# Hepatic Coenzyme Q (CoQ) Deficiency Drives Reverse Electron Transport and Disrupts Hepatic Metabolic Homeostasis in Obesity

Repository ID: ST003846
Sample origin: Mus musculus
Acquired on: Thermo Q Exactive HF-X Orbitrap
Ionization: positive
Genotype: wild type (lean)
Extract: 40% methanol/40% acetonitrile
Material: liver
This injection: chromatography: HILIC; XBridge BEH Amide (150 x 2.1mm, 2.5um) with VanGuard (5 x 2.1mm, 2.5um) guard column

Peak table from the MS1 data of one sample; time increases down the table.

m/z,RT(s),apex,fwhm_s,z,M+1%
321.952,123,1.8e4,12,-,-
222.005,124,2.3e5,24,-,-
263.985,124,4.4e4,44,-,-
165.139,124,3.1e4,44,-,-
140.032,124,2.4e4,57,-,-
238.915,124,1.9e4,12,-,-
297.991,126,1.4e5,27,1,8
244.932,126,7.6e4,16,-,-
284.207,126,6.0e4,37,-,-
420.971,126,5.8e4,27,-,-
179.995,126,5.4e4,21,-,-
181.982,126,4.3e4,23,-,-
274.975,126,4.0e4,23,-,-
253.176,126,4.0e4,21,-,-
139.988,126,3.5e4,45,-,-
291.141,126,1.9e4,5,-,-
184.971,127,2.4e4,21,-,-
303.944,127,2.0e4,23,-,-
178.123,128,8.7e4,37,-,-
286.918,128,2.5e4,9,-,-
236.916,128,2.3e4,16,-,-
279.116,128,2.2e4,8,-,-
368.946,128,2.1e4,14,-,-
280.926,128,1.8e4,11,-,-
123.965,130,1.9e5,16,-,-
220.971,130,1.9e5,21,-,-
344.985,130,1.4e5,23,1,9
204.940,130,1.2e5,19,-,-
162.009,130,9.9e4,15,-,-
268.998,130,9.0e4,40,-,-
240.181,130,8.9e4,18,-,-
302.974,130,8.8e4,23,-,-
286.943,130,6.8e4,19,-,-
162.929,130,6.7e4,19,-,-
296.957,130,5.9e4,21,-,-
176.023,130,5.3e4,128,-,-
96.958,130,5.2e4,21,-,-
133.960,130,5.2e4,15,-,-
168.946,130,5.0e4,16,-,-
185.959,130,4.5e4,21,-,-
268.893,130,4.2e4,16,-,-
212.897,130,4.2e4,14,-,-
310.904,130,3.8e4,15,-,-
378.960,130,3.8e4,20,-,-
362.929,130,3.7e4,20,-,-
252.940,130,3.6e4,13,-,-
426.988,130,3.4e4,18,-,-
320.918,130,3.0e4,18,-,-
140.998,130,2.8e4,21,-,-
241.050,130,2.8e4,137,-,-
288.916,130,2.7e4,13,-,-
403.233,130,2.1e4,147,-,-
130.933,130,2.0e4,15,-,-
278.908,130,2.0e4,15,-,-
182.026,130,2.0e4,24,-,-
274.910,130,1.9e4,14,-,-
242.054,130,1.9e4,32,-,-
147.977,130,1.9e4,25,-,-
179.035,131,2.2e5,11,-,-
131.962,131,9.6e4,23,-,-
234.918,131,6.2e4,15,-,-
164.007,131,5.1e4,13,-,-
269.966,131,3.4e4,11,-,-
267.968,131,3.3e4,11,-,-
156.979,131,2.9e4,16,-,-
166.052,131,2.6e4,29,-,-
247.004,131,1.9e4,23,-,-
280.202,132,8.8e4,8,1,16
326.935,132,3.0e4,14,-,-
413.147,132,2.6e4,21,-,-
113.071,132,2.5e4,7,-,-
202.004,134,4.0e4,5,-,-
148.982,134,3.7e4,8,-,-
371.254,134,3.3e4,5,-,-
202.107,134,3.1e4,5,-,-
519.256,134,2.0e4,5,-,-
514.301,135,1.5e5,7,1,24
154.098,135,1.2e5,7,-,-
416.112,135,1.0e5,9,1,19
262.993,135,5.5e4,11,-,-
99.056,135,3.6e4,5,-,-
167.093,135,2.8e4,7,-,-
86.061,135,1.8e4,13,-,-
277.105,136,1.9e5,43,1,11
393.209,136,1.1e5,13,1,19
321.131,136,9.4e4,41,1,22
172.040,136,5.5e4,5,-,-
81.045,136,5.2e4,7,-,-
316.997,136,4.5e4,8,-,-
218.007,136,3.8e4,6,-,-
534.093,136,3.5e4,5,-,-
437.236,136,3.0e4,9,-,-
184.057,136,2.3e4,5,-,-
194.079,136,1.8e4,25,-,-
163.001,136,1.8e4,5,-,-
159.019,138,1.8e5,6,-,-
140.013,138,9.4e4,8,-,-
218.139,138,9.3e4,8,-,-
121.072,138,8.2e4,6,-,-
180.990,138,7.9e4,9,-,-
512.111,138,6.9e4,5,-,-
472.185,138,6.0e4,6,-,-
572.143,138,5.5e4,5,-,-
534.082,138,5.3e4,8,-,-
365.157,138,5.3e4,11,-,-
512.100,138,4.6e4,9,-,-
301.141,138,4.5e4,68,-,-
452.087,138,4.4e4,5,-,-
228.048,138,4.1e4,5,-,-
220.089,138,3.7e4,9,-,-
98.987,138,3.7e4,5,-,-
393.297,138,3.4e4,41,-,-
265.116,138,3.1e4,20,-,-
218.045,138,2.9e4,5,-,-
413.266,138,2.7e4,39,-,-
540.099,138,2.7e4,6,-,-
140.082,138,2.1e4,5,-,-
480.077,138,1.9e4,6,-,-
83.022,138,1.8e4,5,-,-
138.979,139,4.7e4,11,-,-
536.079,139,2.3e4,5,-,-
492.071,139,2.3e4,9,-,-
616.085,139,2.2e4,5,-,-
323.014,139,2.1e4,5,-,-
204.951,140,4.7e4,11,-,-
152.949,140,3.3e4,23,-,-
220.982,140,2.4e4,9,-,-
199.001,141,2.2e5,51,-,-
256.070,141,4.8e4,30,-,-
252.940,141,4.0e4,9,-,-
326.844,141,2.7e4,23,-,-
305.942,141,2.4e4,21,-,-
162.009,143,1.0e5,8,-,-
202.922,143,9.3e4,11,-,-
237.911,143,9.2e4,9,1,15
426.321,143,8.5e4,7,-,-
269.966,143,6.7e4,7,-,-
324.846,143,6.6e4,27,-,-
267.968,143,6.4e4,7,-,-
250.941,143,5.4e4,8,-,-
162.929,143,5.4e4,12,-,-
276.940,143,5.2e4,11,-,-
210.899,143,5.1e4,11,-,-
168.946,143,5.0e4,9,-,-
322.847,143,4.8e4,25,-,-
397.152,143,4.7e4,6,-,-
240.056,143,4.3e4,30,-,-
378.960,143,3.0e4,12,-,-
192.888,143,2.8e4,9,-,-
326.935,143,2.5e4,8,-,-
214.954,143,2.4e4,18,-,-
156.979,143,2.3e4,15,-,-
222.055,143,2.3e4,140,-,-
426.988,143,2.2e4,19,-,-
167.154,143,2.0e4,73,-,-
220.971,144,1.7e5,12,-,-
430.126,144,1.7e5,8,1,24
244.932,144,8.1e4,11,-,-
302.974,144,8.1e4,14,-,-
274.941,144,5.9e4,12,-,-
296.957,144,5.8e4,14,-,-
420.971,144,4.6e4,21,-,-
212.897,144,4.4e4,9,-,-
253.176,144,3.9e4,18,-,-
144.928,144,3.8e4,11,-,-
164.007,144,3.7e4,9,-,-
145.979,144,3.6e4,12,-,-
187.999,144,2.4e4,14,-,-
368.946,144,2.2e4,8,-,-
320.918,144,2.2e4,9,-,-
194.886,144,2.0e4,23,-,-
452.108,144,2.0e4,7,-,-
162.993,144,1.9e4,23,-,-
138.968,145,1.5e5,15,-,-
344.985,145,1.3e5,19,1,14
286.943,145,5.9e4,12,-,-
268.893,145,5.0e4,9,-,-
310.904,145,4.3e4,9,-,-
286.918,145,3.7e4,6,-,-
226.988,145,3.1e4,12,-,-
288.916,145,2.9e4,8,-,-
362.929,145,2.8e4,12,-,-
344.880,145,1.9e4,6,-,-
213.970,145,1.8e4,11,-,-
377.849,145,1.8e4,8,-,-
181.974,145,1.8e4,16,-,-
116.986,147,7.4e4,141,-,-
179.995,147,4.6e4,15,-,-
96.958,147,4.5e4,11,-,-
268.998,148,1.0e5,16,-,-
105.996,148,3.2e4,19,-,-
221.036,148,2.4e4,21,-,-
217.163,148,1.8e4,133,-,-
238.063,149,1.4e5,11,1,13
120.081,149,4.6e4,44,-,-
189.052,149,3.5e4,51,-,-
335.125,149,3.3e4,26,-,-
196.927,149,3.3e4,8,-,-
220.888,149,2.8e4,5,-,-
262.898,149,2.0e4,8,-,-
